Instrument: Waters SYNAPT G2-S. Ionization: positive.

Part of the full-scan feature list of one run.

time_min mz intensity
9.59 573.194 6.3e2
9.59 135.030 5.7e2
9.61 255.105 1.1e3
9.61 515.536 7.7e2
9.61 401.154 7.5e2
9.61 533.216 7.4e2
9.61 659.229 6.3e2
9.63 283.139 1.5e3
9.63 487.157 7.5e2
9.63 611.182 6.9e2
9.63 499.113 5.3e2
9.65 126.055 2.5e3
9.65 290.086 2.3e3
9.65 307.059 2.1e3
9.65 672.194 2.0e3
9.65 688.167 2.0e3
9.65 308.097 1.6e3
9.65 289.150 1.6e3
9.65 189.134 1.3e3
9.65 315.082 1.2e3
9.65 271.037 1.1e3
9.65 214.016 1.1e3
9.65 470.147 1.1e3
9.65 313.138 1.0e3
9.65 255.135 9.3e2
9.65 170.081 8.9e2
9.65 284.025 7.9e2
9.65 272.075 6.2e2
9.65 236.148 6.1e2
9.65 197.044 6.0e2
9.65 124.087 5.2e2
9.65 167.034 5.2e2
9.65 546.212 5.2e2
9.65 612.180 4.9e2
9.65 146.081 4.8e2
9.65 140.016 4.8e2
9.65 179.034 4.7e2
9.66 305.303 2.0e3
9.66 334.337 1.5e3
9.66 283.128 9.0e2
9.66 261.054 7.1e2
9.66 256.081 6.2e2
9.66 564.083 5.0e2
9.68 304.161 1.7e3
9.68 128.034 1.6e3
9.68 819.286 1.6e3
9.68 349.138 1.4e3
9.68 284.331 1.1e3
9.68 656.293 8.9e2
9.68 698.258 5.7e2
9.68 100.039 5.1e2
9.68 240.232 4.8e2
9.71 458.471 1.7e3
9.71 314.036 1.4e3
9.71 146.044 1.1e3
9.71 249.082 9.3e2
9.71 216.134 4.9e2
9.73 204.032 1.4e3
9.73 199.107 1.3e3
9.73 495.096 1.2e3
9.73 270.009 1.0e3
9.73 335.156 9.4e2
9.73 398.067 8.4e2
9.73 245.113 8.1e2
9.73 284.121 6.9e2
9.73 218.049 6.2e2
9.73 232.027 6.0e2
9.73 143.034 5.8e2
9.73 319.066 5.8e2
9.73 699.261 5.7e2
9.73 158.951 4.9e2
9.74 760.218 2.2e3
9.74 280.964 9.1e2
9.74 327.031 6.1e2
9.76 313.016 1.2e3
9.78 832.238 2.2e3
9.78 238.037 2.0e3
9.78 833.238 1.9e3
9.78 686.200 1.7e3
9.78 296.097 1.4e3
9.78 221.012 6.5e2
9.78 278.086 4.8e2
9.79 576.754 7.5e2
9.79 202.016 6.9e2
9.81 341.046 2.4e3
9.81 534.096 2.0e3
9.81 616.256 7.1e2
9.81 277.151 7.1e2
9.81 762.215 5.9e2
9.81 192.050 5.5e2
9.85 487.504 5.3e2
9.86 394.072 2.2e3
9.86 507.059 1.9e3
9.86 491.086 1.7e3
9.86 401.119 5.6e2
9.88 835.235 9.0e2
9.88 833.249 6.7e2
9.88 276.154 6.3e2
9.88 381.145 5.0e2
9.90 219.133 1.3e3
9.90 142.086 6.6e2
9.90 235.128 5.9e2
9.90 573.191 5.5e2
9.90 449.201 4.8e2
9.91 123.055 9.3e2
9.91 315.083 7.2e2
9.91 223.144 7.2e2
9.93 116.071 1.3e3
9.93 156.065 1.3e3
9.93 240.268 1.3e3
9.93 197.139 1.2e3
9.93 331.147 1.2e3
9.93 158.092 1.0e3
9.93 347.119 9.0e2
9.93 130.049 8.2e2
9.93 239.138 7.1e2
9.93 192.050 7.0e2
9.93 255.105 6.2e2
9.93 375.150 5.2e2
9.93 191.139 5.2e2
9.93 191.103 4.8e2
9.95 496.128 1.3e3
9.95 259.091 5.6e2
9.95 233.124 5.5e2
9.98 130.097 6.8e2
9.99 361.007 2.4e3
9.99 406.000 2.3e3
9.99 393.982 1.2e3
9.99 438.979 1.0e3
9.99 168.981 7.7e2
9.99 136.931 6.6e2
9.99 291.012 6.2e2
10.01 433.991 2.5e3
10.01 734.980 2.2e3
10.01 736.979 5.8e2
10.01 201.956 5.4e2
10.03 427.001 2.6e3
10.03 599.055 1.6e3
10.03 329.989 1.6e3
10.03 542.953 1.5e3
10.03 540.988 1.2e3
10.03 129.019 1.1e3
10.03 541.988 8.4e2
10.03 400.995 5.6e2
10.03 684.253 5.2e2
10.03 522.017 4.7e2
10.05 533.000 2.7e3
10.05 327.019 2.7e3
10.05 658.974 2.6e3
10.05 322.001 2.5e3
10.05 740.008 2.4e3
10.05 533.999 2.2e3
10.05 505.005 2.2e3
10.05 436.987 2.0e3
10.05 437.987 1.8e3
10.05 639.999 1.7e3
10.05 477.987 1.7e3
10.05 323.000 1.7e3
10.05 273.045 1.7e3
10.05 644.494 1.3e3
10.05 543.986 9.7e2
10.05 651.983 9.0e2
10.05 629.013 8.8e2
10.05 736.513 8.3e2
10.05 659.972 8.0e2
10.05 688.984 7.8e2
10.05 647.987 7.3e2
10.05 352.998 6.8e2
10.05 756.951 6.7e2
10.05 277.004 6.3e2
10.05 111.010 5.6e2
10.05 691.984 5.1e2
10.06 430.498 2.6e3
10.06 632.009 2.5e3
10.06 419.014 2.5e3
10.06 195.050 2.3e3
10.06 109.013 2.1e3
10.06 742.971 2.0e3
10.06 645.995 1.9e3
10.06 739.009 1.8e3
10.06 283.029 1.7e3
10.06 478.487 1.7e3
10.06 728.023 1.4e3
10.06 721.001 1.3e3
10.06 680.997 1.3e3
10.06 585.983 1.3e3
10.06 167.036 1.3e3
10.06 643.495 1.2e3
10.06 185.041 1.1e3
10.06 747.996 1.1e3
10.06 573.999 1.0e3
10.06 847.007 9.3e2
10.06 836.523 9.2e2
10.06 466.954 8.5e2
10.06 171.032 8.4e2
10.06 574.999 8.2e2
10.06 265.019 8.0e2
10.06 411.990 7.9e2
10.06 211.045 7.7e2
10.06 788.997 7.5e2
